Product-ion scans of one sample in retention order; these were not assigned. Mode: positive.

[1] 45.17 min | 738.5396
strong (>30%): 128.155 146.981 184.076 239.146 279.268 379.281 453.293 671.541 708.455 735.492 736.515 736.563 736.913 738.543

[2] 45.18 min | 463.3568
strong (>30%): 421.349 463.351
medium (5-30%): 141.092 144.854 161.135 163.160 211.248 327.229 381.319 394.236 422.350 439.352 440.376 460.351

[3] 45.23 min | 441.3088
strong (>30%): 429.251 441.307
medium (5-30%): 105.071 125.064 164.110 177.085 178.084 217.126 310.139 366.323 413.241 429.510 431.346 438.369

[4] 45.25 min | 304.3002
strong (>30%): 304.300
medium (5-30%): 58.962 130.935 162.194 163.099 208.049 212.238 213.238 228.108 234.060 245.115 259.157 289.268 302.133

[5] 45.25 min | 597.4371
strong (>30%): 594.485 595.481 597.434
medium (5-30%): 125.097 185.992 255.111 285.146 301.122 536.415 555.379 594.454 595.381 595.434 595.720

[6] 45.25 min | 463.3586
strong (>30%): 422.345 439.354 463.355
medium (5-30%): 132.105 165.108 173.130 188.097 204.102 379.313 404.256 420.883 439.367 442.355 448.317

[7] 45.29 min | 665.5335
strong (>30%): 663.478 665.533
medium (5-30%): 202.115 204.789 272.129 349.238 379.241 379.292 495.274 523.469 524.473 599.424 647.257 662.492

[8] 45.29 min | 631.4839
strong (>30%): 165.091 168.071 177.124 199.019 201.118 313.273 327.229 353.242 354.204 402.989 495.356 617.414 628.504 629.469

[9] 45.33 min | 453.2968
strong (>30%): 124.937 153.046 155.013 156.203 195.113 251.166 295.209 297.873 315.269 387.326 410.344 450.267 450.309 453.294

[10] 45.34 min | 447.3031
strong (>30%): 230.147 431.277 445.280 447.301
medium (5-30%): 148.071 202.107 216.140 268.993 359.173 389.214 402.256 429.260 444.415 445.372

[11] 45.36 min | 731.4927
strong (>30%): 392.310 453.280 552.323 686.445 687.450 727.518 728.482 728.546 729.493 731.496
medium (5-30%): 48.902 311.179 378.288 664.467

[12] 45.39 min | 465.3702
strong (>30%): 121.099 151.016 180.058 218.138 287.727 289.267 327.237 395.299 397.179 421.334 445.878 463.254 463.335 463.352

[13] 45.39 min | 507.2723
strong (>30%): 76.068 121.102 142.027 154.011 190.996 194.999 313.210 370.432 416.197 465.325 475.867 504.435 505.325 505.377

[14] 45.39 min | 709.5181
strong (>30%): 142.022 186.125 301.201 389.202 421.217 434.349 469.154 541.081 643.531 705.489 705.538 706.495 707.501 707.540

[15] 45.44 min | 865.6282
strong (>30%): 184.078 395.268 862.592 865.620
medium (5-30%): 125.097 200.161 218.162 235.159 439.199 485.318 580.229 740.578 801.526 863.586

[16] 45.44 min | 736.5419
strong (>30%): 68.895 158.966 161.097 184.072 345.143 366.125 395.181 599.430 609.746 665.526 668.597 732.487 733.546 734.565

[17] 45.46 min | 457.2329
strong (>30%): 455.344 457.233
medium (5-30%): 115.037 123.116 137.062 187.152 190.087 338.274 351.686 436.307 438.437 454.104 454.312 455.233

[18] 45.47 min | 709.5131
strong (>30%): 309.058 333.234 363.208 377.280 457.245 461.195 495.258 553.188 637.466 643.533 705.522 707.381 707.393 707.480

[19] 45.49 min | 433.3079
strong (>30%): 430.286 431.322 431.388 433.309
medium (5-30%): 147.122 151.080 202.104 323.267 338.281 363.285 389.235 409.326 426.340 431.785

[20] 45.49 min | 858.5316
strong (>30%): 207.999 858.522
medium (5-30%): 184.076 195.124 341.305 362.933 651.555 652.537 653.517 673.537 854.565 855.626 856.556 856.603

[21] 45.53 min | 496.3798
strong (>30%): 202.123 217.140 230.119 314.240 372.251 480.345 494.279 496.376
medium (5-30%): 109.098 188.099 218.154 478.360 481.343 482.456

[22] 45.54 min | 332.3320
strong (>30%): 124.067 167.993 192.883 197.975 237.078 240.276 241.272 280.933 285.982 291.144 296.149 305.099 332.332
medium (5-30%): 91.050

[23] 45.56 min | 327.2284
strong (>30%): 109.097 139.141 207.957 218.152 228.904 244.159 327.228
medium (5-30%): 102.098 231.015 254.876 285.236 288.172 323.977 324.321

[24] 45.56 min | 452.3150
strong (>30%): 119.090 151.106 163.145 201.118 225.112 240.134 242.119 252.137 309.200 340.302 432.349 436.348 449.358 452.319

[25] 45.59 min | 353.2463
strong (>30%): 135.078 147.083 178.987 184.077 218.156 237.139 337.290 350.300 351.179 351.289 353.251
medium (5-30%): 135.039 221.070 331.335

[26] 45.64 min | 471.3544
strong (>30%): 134.997 158.959 187.035 216.142 218.129 219.161 231.142 234.153 242.160 360.224 434.104 436.398 457.274 469.321

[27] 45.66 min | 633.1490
strong (>30%): 633.147
medium (5-30%): 173.093 226.204 230.094 250.171 311.168 373.108 453.972 495.445 573.975 630.482 631.390 631.442 631.470

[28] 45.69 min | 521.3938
strong (>30%): 201.115 217.146 230.128 241.112 316.199 330.206 349.355 417.236 455.354 488.331 518.313 519.329 519.377 521.401

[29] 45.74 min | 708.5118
strong (>30%): 69.933 160.139 273.223 315.947 495.264 607.394 637.489 639.492 642.915 705.462 705.510 706.118 706.486 708.516

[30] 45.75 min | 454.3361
strong (>30%): 58.082 149.048 188.124 194.998 203.114 247.196 296.211 300.167 310.219 312.802 407.369 451.316 452.315 454.337

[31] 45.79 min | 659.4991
strong (>30%): 186.220 226.954 268.178 273.184 347.308 353.248 363.180 373.736 378.252 517.515 537.416 613.326 657.497 657.503

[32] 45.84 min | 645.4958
strong (>30%): 628.619 643.479 643.519 645.488 645.496
medium (5-30%): 171.014 198.143 221.046 249.150 264.268 265.278 266.166 625.469 642.419

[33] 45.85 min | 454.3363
strong (>30%): 176.102 200.952 303.195 324.225 326.255 344.253 368.270 438.307 452.796 454.336
medium (5-30%): 245.224 340.174 393.258 394.276

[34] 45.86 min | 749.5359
strong (>30%): 164.015 177.116 184.072 207.144 490.161 581.480 605.540 709.375 709.385 710.384 746.504 746.561 747.508 747.583

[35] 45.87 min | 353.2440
strong (>30%): 353.242
medium (5-30%): 158.020 179.130 184.069 235.928 252.118 277.184 313.305 323.688 331.291 336.326 339.272 351.242 351.300

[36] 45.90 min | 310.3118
strong (>30%): 95.094 111.094 135.111 170.181 195.174 226.217 229.242 255.264 264.236 275.281 291.256 310.307
medium (5-30%): 142.120 293.284

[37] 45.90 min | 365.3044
strong (>30%): 124.873 158.964 174.134 327.952 363.231 363.288 365.304
medium (5-30%): 226.949 227.109 238.013 255.064 316.057 326.956 346.352

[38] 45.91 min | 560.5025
strong (>30%): 116.892 278.119 280.105 293.204 294.117 350.161 392.210 445.724 470.064 491.012 557.460 558.375 558.453 560.498

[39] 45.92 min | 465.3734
strong (>30%): 465.368
medium (5-30%): 82.975 90.903 148.076 177.111 185.096 190.093 245.143 284.288 351.687 354.249 462.345 463.311 463.358

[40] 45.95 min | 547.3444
strong (>30%): 545.381 547.347
medium (5-30%): 147.115 190.900 199.809 201.172 358.272 402.336 403.194 431.306 459.438 501.205 502.197 530.326

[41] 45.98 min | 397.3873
strong (>30%): 119.084 148.042 149.128 153.068 157.892 159.115 176.091 190.965 193.200 211.152 326.247 379.304 395.282 395.324

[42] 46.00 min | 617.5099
strong (>30%): 168.865 216.133 217.140 307.266 319.217 340.190 440.407 471.232 479.334 570.185 571.424 614.433 614.489 615.469

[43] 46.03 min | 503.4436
strong (>30%): 189.154 311.260 501.364 501.421 503.438
medium (5-30%): 216.134 221.085 222.085 313.319 380.337 455.872 461.156 479.239 500.304

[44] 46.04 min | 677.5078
strong (>30%): 184.096 233.236 355.267 424.783 537.475 551.319 659.491 663.453 673.448 673.527 675.479 677.509
medium (5-30%): 590.477 659.088

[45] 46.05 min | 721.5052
strong (>30%): 685.429
medium (5-30%): 184.073 248.077 420.357 497.212 596.453 655.112 685.507 686.436 717.536 718.502 718.548 719.507 719.566

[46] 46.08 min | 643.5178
strong (>30%): 87.009 237.185 264.263 293.166 359.082 365.269 365.298 423.310 599.278 624.440 640.450 641.452 641.511 641.589

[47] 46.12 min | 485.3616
strong (>30%): 105.067 313.270 313.279 482.384 483.299 483.348 483.361 485.362
medium (5-30%): 107.088 120.868 283.139 340.225 467.348 482.331

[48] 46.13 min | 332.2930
strong (>30%): 145.110 160.082 223.115 225.856 230.907 233.157 240.271 241.288 280.928 281.919 318.114 321.036 330.309
medium (5-30%): 265.081

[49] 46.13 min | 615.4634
strong (>30%): 215.197 221.120 303.750 486.668 571.398 612.408 612.439 612.828 612.889 613.324 613.369 613.413 613.477 615.465

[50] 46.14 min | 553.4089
strong (>30%): 146.065 157.094 170.150 246.989 258.262 326.187 409.348 417.289 518.823 544.733 551.203 551.363 551.462 551.636

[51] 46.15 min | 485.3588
strong (>30%): 119.084 190.115 213.107 258.186 277.976 313.271 343.217 398.293 430.195 482.356 483.276 483.333 483.381 483.429

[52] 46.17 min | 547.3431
strong (>30%): 164.925 207.989 220.956 225.142 392.205 392.351 429.258 545.381 547.338
medium (5-30%): 227.082 252.084 406.322 417.374 530.495

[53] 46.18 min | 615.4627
strong (>30%): 164.928 267.153 317.197 613.475 615.458
medium (5-30%): 171.121 218.119 225.166 281.141 307.183 378.192 447.312 486.439 525.374

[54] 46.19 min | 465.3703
strong (>30%): 89.887 150.091 190.088 212.750 244.063 268.161 283.094 355.080 361.206 365.301 368.235 456.666 463.280 463.337

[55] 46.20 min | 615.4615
strong (>30%): 149.137 198.981 217.137 236.117 331.218 387.040 501.205 575.377 601.428 611.931 612.417 612.909 613.344 613.464

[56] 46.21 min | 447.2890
strong (>30%): 447.287
medium (5-30%): 131.885 147.102 188.041 201.124 202.122 351.175 363.344 381.295 411.698
weak (<5%): 176.963 179.103 231.172 432.395

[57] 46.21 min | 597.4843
strong (>30%): 437.201 595.388 595.442 597.485
medium (5-30%): 198.972 204.107 221.152 221.182 234.117 418.183 530.376 594.430 595.375 595.408

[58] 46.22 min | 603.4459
strong (>30%): 93.067 149.137 173.077 189.140 228.805 247.251 321.147 447.265 474.300 475.316 523.311 601.423 601.487 603.446

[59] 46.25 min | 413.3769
strong (>30%): 54.030 72.981 109.070 116.055 123.079 265.184 274.790 353.247 354.290 354.320 371.171 392.139 411.354 413.381

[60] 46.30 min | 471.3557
strong (>30%): 121.025 135.115 167.062 174.106 218.158 327.113 384.291 457.277 459.298 459.308 468.336 469.239 469.320 471.358

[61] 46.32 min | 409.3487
strong (>30%): 123.124 149.134 173.133 175.142 178.052 189.020 191.174 203.182 227.184 231.172 244.215 289.281 327.282 409.348

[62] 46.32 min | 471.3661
strong (>30%): 163.117 167.067 172.124 216.144 246.118 258.186 270.989 351.391 468.302 469.334 469.354 471.363
medium (5-30%): 268.158 469.146

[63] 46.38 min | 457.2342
strong (>30%): 455.338 457.229
medium (5-30%): 155.091 182.821 186.027 188.036 195.003 218.128 234.208 337.282 361.228 378.276 425.283 431.778

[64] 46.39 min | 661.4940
strong (>30%): 523.483 534.228 591.494 640.490 658.427 658.487 659.398 659.473 659.492 661.484
medium (5-30%): 56.904 95.088 318.066 437.206

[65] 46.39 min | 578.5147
strong (>30%): 576.373 576.467 578.509
medium (5-30%): 203.150 204.109 235.149 277.200 298.178 342.340 404.223 421.221 509.268 512.216 576.894

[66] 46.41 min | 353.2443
strong (>30%): 210.142 313.339 353.245
medium (5-30%): 126.097 276.164 284.293 295.283 313.287 331.301 333.295 351.144 351.176 351.244 351.293

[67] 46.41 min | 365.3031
strong (>30%): 158.962 184.082 228.218 342.134 345.282 347.228 363.229 363.290 365.301
medium (5-30%): 239.127 257.852 284.890 299.040 304.289

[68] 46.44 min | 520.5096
strong (>30%): 133.098 142.938 149.128 203.125 224.250 229.151 262.148 263.257 264.254 305.105 463.272 481.356 505.309 517.293

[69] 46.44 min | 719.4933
strong (>30%): 158.961 184.071 184.109 220.048 280.264 400.948 673.494 716.464 716.787 716.962 717.276 717.467 717.516 719.487

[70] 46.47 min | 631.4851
strong (>30%): 113.906 173.122 226.948 291.161 297.249 301.125 495.414 560.493 571.378 628.503 629.393 629.443 629.495 629.552

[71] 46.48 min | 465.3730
strong (>30%): 121.100 142.943 145.096 173.135 175.109 177.164 314.267 320.228 353.289 401.192 401.260 427.087 450.329 450.384

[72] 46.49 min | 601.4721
strong (>30%): 171.124 186.128 198.981 247.186 293.221 443.113 552.268 582.028 598.326 598.477 599.260 599.431 599.483 601.464

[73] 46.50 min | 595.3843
strong (>30%): 299.114 529.255 593.473 595.387
medium (5-30%): 142.942 195.057 249.151 328.089 437.214 592.480 592.521 592.557 593.326 593.546

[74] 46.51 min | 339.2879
strong (>30%): 129.112 271.176 277.098 301.098 310.324 317.331 337.317 339.289
medium (5-30%): 184.169 249.213 268.951 293.299 337.097 337.231

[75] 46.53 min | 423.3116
strong (>30%): 130.081 139.096 163.011 163.148 167.073 175.147 224.894 255.203 257.221 325.279 353.250 354.081 375.247 385.255

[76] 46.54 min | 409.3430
strong (>30%): 109.097 111.122 135.000 136.125 147.061 159.830 165.163 171.121 185.131 192.184 219.180 227.166 259.204 355.346

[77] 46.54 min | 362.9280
strong (>30%): 106.072 158.965 164.145 226.954 227.952 275.063
medium (5-30%): 90.977 169.166 231.920 279.148 317.277

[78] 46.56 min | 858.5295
strong (>30%): 207.999 651.557 856.636 858.525
medium (5-30%): 68.946 80.015 184.065 194.907 283.018 495.380 498.895 501.193 673.509 856.584

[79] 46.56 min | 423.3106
strong (>30%): 133.097 177.164 201.169 353.252 409.343 423.307
medium (5-30%): 105.073 161.124 245.220 261.248 313.245 406.337 421.148 421.330

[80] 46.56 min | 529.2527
strong (>30%): 164.010 198.975 408.191 437.207 512.343 525.711 529.252
medium (5-30%): 100.077 218.153 220.131 270.276 325.221 442.497 526.420

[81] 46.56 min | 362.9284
strong (>30%): 158.961 165.170 179.069 193.051 211.219 222.038 226.955 316.898 345.224 361.240
medium (5-30%): 189.107 254.153 316.212 361.156

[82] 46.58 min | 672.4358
strong (>30%): 137.101 175.071 188.094 198.983 232.116 269.981 601.426 602.328 668.597 669.485 669.511 670.469 670.499 670.596

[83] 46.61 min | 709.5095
strong (>30%): 387.192 511.321 638.466 643.524 672.435 705.444 706.486 707.363 707.513 709.507
medium (5-30%): 215.138 623.416 667.286 677.965

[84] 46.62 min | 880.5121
strong (>30%): 214.168 217.099 247.014 282.182 319.238 387.173 388.281 480.314 509.228 509.282 793.479 810.616 825.476 877.730

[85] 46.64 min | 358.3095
strong (>30%): 265.151 267.253 326.164 356.182 358.309
medium (5-30%): 193.098 195.165 211.149 327.063 328.950 341.315 356.287 356.422

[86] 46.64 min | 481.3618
strong (>30%): 95.086 136.081 198.978 204.132 240.269 364.194 403.193 413.278 467.325 479.215 479.253 479.310 479.361 481.356

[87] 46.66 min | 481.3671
strong (>30%): 380.248 478.238 479.217 479.351
medium (5-30%): 124.934 151.867 240.140 258.182 310.313 405.212 405.336 463.474 464.347 464.395

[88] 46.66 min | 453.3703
strong (>30%): 122.093 184.115 187.040 188.118 190.087 263.232 283.148 301.145 381.303 383.300 395.291 413.266 436.270 451.352

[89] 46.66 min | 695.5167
strong (>30%): 211.135 226.957 311.204 318.280 321.247 374.250 409.293 491.747 538.397 560.531 630.444 691.512 693.552 695.513

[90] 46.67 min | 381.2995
strong (>30%): 379.285 381.296
medium (5-30%): 74.034 93.088 159.084 187.238 234.985 262.258 269.318 272.168 300.259 320.254 332.671 365.371

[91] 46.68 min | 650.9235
strong (>30%): 648.386 648.476 650.924
medium (5-30%): 135.011 226.954 265.268 272.286 379.255 583.398 630.446 647.467 648.521 648.557 649.393

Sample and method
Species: Mus musculus
Acquired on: maXis
Material: feces
Project: Autism MIA mouse model 20140808
